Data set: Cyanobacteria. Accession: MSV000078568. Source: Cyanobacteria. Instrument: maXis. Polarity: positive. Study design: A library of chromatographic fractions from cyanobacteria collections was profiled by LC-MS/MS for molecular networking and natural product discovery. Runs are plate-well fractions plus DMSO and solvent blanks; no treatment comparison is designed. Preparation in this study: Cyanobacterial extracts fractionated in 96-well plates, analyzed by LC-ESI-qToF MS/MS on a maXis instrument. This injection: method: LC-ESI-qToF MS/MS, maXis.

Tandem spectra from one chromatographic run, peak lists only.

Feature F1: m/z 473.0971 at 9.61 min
471.104 100
172.113 57
473.103 48
286.030 13
116.052 11
470.395 9
471.366 8
117.063 8
269.966 8
128.148 7

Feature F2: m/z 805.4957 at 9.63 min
805.507 100
497.306 21
675.370 18
801.558 11
158.965 8
397.151 8
803.478 8
131.090 7
229.153 6
494.559 6

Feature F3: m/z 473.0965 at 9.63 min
471.106 100
172.115 15
471.293 12
268.027 11
133.091 10
286.055 10
247.133 9
309.125 9
116.054 8
471.219 8

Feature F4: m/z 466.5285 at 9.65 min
466.534 100
463.776 7
463.277 4
242.287 4
464.269 4
214.252 3
153.165 2
440.285 2
464.240 2
279.208 2

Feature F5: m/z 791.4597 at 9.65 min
791.469 100
489.245 25
490.246 14
543.285 12
571.419 9
789.458 9
305.211 9
491.253 9
129.053 8
111.079 6

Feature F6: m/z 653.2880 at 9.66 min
653.294 100
566.288 25
579.269 20
549.280 19
521.284 19
550.287 18
493.279 15
553.279 13
421.238 13
551.270 12

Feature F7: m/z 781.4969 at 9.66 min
781.503 100
275.202 23
371.166 23
313.274 22
469.276 22
541.299 22
763.515 18
778.550 16
597.350 16
603.530 16

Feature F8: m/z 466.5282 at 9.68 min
466.535 100
243.285 4
270.317 4
365.920 4
449.256 4
433.258 4
279.883 3
103.039 3
261.113 3
438.767 3

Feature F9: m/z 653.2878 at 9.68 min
465.229 100
566.289 92
549.280 78
503.244 77
575.259 75
567.292 72
407.228 60
550.291 59
636.282 59
522.299 54

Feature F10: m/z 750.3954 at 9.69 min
709.382 100
711.383 69
710.389 42
587.455 15
713.394 14
712.381 11
693.342 9
748.534 9
337.273 8
695.363 8

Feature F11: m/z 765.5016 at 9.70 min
765.513 100
469.274 13
537.303 7
470.280 7
538.309 4
763.500 4
471.276 3
226.951 3
761.485 3
585.448 3

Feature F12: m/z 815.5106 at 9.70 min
813.517 100
535.282 42
749.483 38
519.285 36
693.422 31
159.968 30
812.569 29
520.285 29
535.084 29
569.351 27

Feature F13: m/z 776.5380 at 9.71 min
693.421 100
469.280 90
285.243 88
763.494 79
541.295 66
772.546 52
327.255 41
243.088 38
357.146 37
663.403 37

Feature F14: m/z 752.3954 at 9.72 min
709.379 100
711.378 79
710.381 74
712.383 42
750.491 21
749.478 20
226.954 13
497.298 11
169.121 10
275.169 9

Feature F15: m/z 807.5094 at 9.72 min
807.520 100
805.510 88
497.308 25
226.951 7
313.270 6
499.318 5
550.261 5
498.316 4
579.298 4
551.293 4

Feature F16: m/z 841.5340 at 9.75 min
226.952 100
430.913 43
362.920 40
313.271 32
311.362 30
233.192 29
306.195 28
429.889 27
397.207 27
839.581 26

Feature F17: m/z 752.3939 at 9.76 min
709.380 100
710.386 100
711.381 46
712.378 20
275.200 16
313.277 13
750.483 11
362.929 10
693.347 10
694.349 9

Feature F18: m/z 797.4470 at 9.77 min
761.480 100
797.455 51
762.483 27
763.485 20
313.269 15
226.947 14
533.271 12
210.816 11
764.490 11
285.236 10

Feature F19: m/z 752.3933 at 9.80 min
709.382 100
711.379 76
710.382 46
712.383 30
749.477 13
711.493 12
329.171 12
750.491 10
693.347 10
713.395 9

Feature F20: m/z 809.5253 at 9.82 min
809.536 100
807.525 29
497.308 12
226.950 11
553.301 10
158.964 8
519.280 5
335.219 5
805.493 4
336.218 4

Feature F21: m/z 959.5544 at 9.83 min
681.347 100
956.592 33
277.237 29
614.491 27
683.362 27
946.594 27
158.964 26
226.951 25
797.522 24
571.581 23

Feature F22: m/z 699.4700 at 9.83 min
699.478 100
430.912 28
226.951 14
566.892 7
158.963 7
319.034 6
697.421 6
498.903 6
523.094 6
292.907 5

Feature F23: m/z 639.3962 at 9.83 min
639.405 100
637.394 16
160.969 11
311.295 11
538.976 11
601.312 11
379.912 10
203.077 10
320.860 10
332.957 10

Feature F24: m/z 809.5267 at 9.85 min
809.539 100
807.526 34
553.303 15
497.304 12
226.947 7
551.280 6
806.503 6
597.360 6
469.292 6
311.260 5

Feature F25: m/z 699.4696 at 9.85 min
430.909 100
498.898 94
226.952 83
574.291 52
247.058 51
697.202 45
220.942 43
522.630 41
398.065 39
137.095 38

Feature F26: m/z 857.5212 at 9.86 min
158.961 100
522.587 99
720.861 90
523.302 75
799.534 69
243.938 67
594.356 64
542.924 63
221.111 59
530.407 58

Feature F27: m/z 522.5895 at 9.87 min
270.316 100
520.334 34
503.311 32
331.185 23
215.160 23
456.858 23
485.292 22
210.993 20
263.233 20
282.312 20

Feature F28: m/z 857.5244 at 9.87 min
226.951 100
811.494 80
854.575 80
158.964 62
294.941 60
608.407 53
413.239 52
579.296 52
359.222 50
467.543 49

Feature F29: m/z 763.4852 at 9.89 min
763.496 100
469.276 23
760.900 8
317.210 6
601.442 6
535.285 6
536.300 6
285.243 5
585.459 5
568.773 5

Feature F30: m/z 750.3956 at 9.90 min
709.380 100
710.386 55
711.382 52
693.345 24
712.379 21
589.472 12
695.350 10
715.513 9
220.171 9
163.145 8
